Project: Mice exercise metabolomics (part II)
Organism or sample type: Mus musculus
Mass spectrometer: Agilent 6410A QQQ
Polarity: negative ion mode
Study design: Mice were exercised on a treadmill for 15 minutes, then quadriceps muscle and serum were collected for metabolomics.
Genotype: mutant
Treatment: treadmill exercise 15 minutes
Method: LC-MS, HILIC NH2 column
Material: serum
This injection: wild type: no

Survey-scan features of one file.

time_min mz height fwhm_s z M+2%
30.55 214.916 8.7e2 20 - -
30.56 233.929 1.9e3 26 - -
30.56 326.031 8.2e2 15 - -
30.60 263.058 1.3e3 20 - -
30.60 180.996 8.7e2 15 - -
30.61 248.048 1.5e3 28 - -
30.61 177.046 1.1e3 14 - -
30.61 726.501 8.7e2 49 - -
30.63 283.268 3.6e3 122 1 -
30.65 339.036 1.3e3 22 - -
30.65 174.959 1.1e3 59 - -
30.65 177.042 9.8e2 7 - -
30.66 208.076 1.9e3 8 - -
30.66 199.175 1.0e3 8 - -
30.66 195.039 8.5e2 32 - -
30.68 312.915 1.6e3 11 - -
30.68 130.999 8.6e2 8 - -
30.70 258.925 2.9e3 34 - -
30.70 312.910 1.9e3 71 - -
30.70 160.844 8.8e2 21 - -
30.73 157.126 2.5e3 38 - -
30.73 339.042 1.4e3 8 - -
30.73 136.943 1.2e3 8 - -
30.73 130.995 8.6e2 47 - -
30.75 199.173 8.9e2 13 - -
30.76 197.813 1.7e3 21 - -
30.76 329.098 8.3e2 17 - -
30.78 263.058 1.3e3 16 - -
30.80 227.203 1.2e3 11 - -
30.80 235.187 1.1e3 6 - -
30.80 330.084 8.7e2 22 - -
30.80 195.036 8.5e2 11 - -
30.80 332.921 8.5e2 36 - -
30.80 250.980 8.3e2 6 - -
30.81 339.038 1.2e3 6 - -
30.85 256.239 1.3e3 26 - -
30.85 271.161 9.2e2 18 - -
30.85 271.087 8.8e2 15 - -
30.88 258.923 2.3e3 11 - -
30.88 225.084 9.1e2 12 - -
30.88 211.067 7.8e2 52 - -
30.91 417.077 1.5e3 63 - -
30.91 272.886 1.4e3 31 - -
30.91 364.890 9.7e2 5 - -
30.93 154.951 3.3e3 63 - -
30.93 193.057 1.9e3 11 - -
30.93 274.056 1.5e3 120 - -
30.95 280.991 9.7e2 33 - -
30.96 235.185 1.4e3 40 - -
30.98 233.927 1.8e3 33 - -
30.98 195.815 1.6e3 62 - -
31.00 234.927 1.9e3 9 - -
31.00 314.909 9.7e2 53 - -
31.00 284.270 8.2e2 14 - -
31.03 312.915 1.7e3 10 - -
31.05 336.901 1.6e3 77 - -
31.05 347.092 7.9e2 13 - -
31.06 325.024 1.5e3 13 - -
31.06 214.917 1.1e3 27 - -
31.08 288.912 3.2e3 37 - -
31.08 134.898 1.9e3 182 - -
31.10 248.048 1.6e3 20 - -
31.10 196.907 8.9e2 17 - -
31.10 230.990 8.1e2 9 - -
31.11 211.935 8.2e2 26 - -
31.13 193.058 1.9e3 31 - -
31.15 288.915 3.0e3 10 - -
31.15 345.091 1.2e3 30 - -
31.15 199.808 1.2e3 60 - -
31.15 250.040 8.1e2 7 - -
31.16 115.080 1.6e3 64 - -
31.16 272.890 1.3e3 6 - -
31.18 234.924 1.5e3 12 - -
31.20 261.060 3.2e3 51 - -
31.20 283.269 3.0e3 8 1 -
31.20 250.986 9.3e2 32 - -
31.20 253.022 8.3e2 9 - -
31.20 271.165 8.3e2 20 - -
31.21 209.939 1.6e3 19 - -
31.21 162.842 8.4e2 35 - -
31.23 285.104 3.3e3 135 - -
31.23 310.906 8.1e2 55 - -
31.26 157.127 2.8e3 40 - -
31.26 136.939 1.2e3 53 - -
31.26 124.011 9.3e2 29 - -
31.26 329.095 8.1e2 36 - -
31.26 330.979 8.1e2 6 - -
31.28 263.059 1.3e3 16 - -
31.30 292.894 8.6e2 36 - -
31.31 227.204 1.2e3 22 - -
31.33 193.056 2.1e3 21 - -
31.33 725.496 1.0e3 94 - -
31.35 197.813 2.1e3 25 - -
31.35 171.142 2.0e3 66 - -
31.35 234.928 1.6e3 7 - -
31.35 160.845 8.6e2 51 - -
31.35 257.931 8.2e2 15 - -
31.36 272.890 1.1e3 8 - -
31.38 339.035 1.6e3 22 - -
31.38 272.886 1.4e3 20 - -
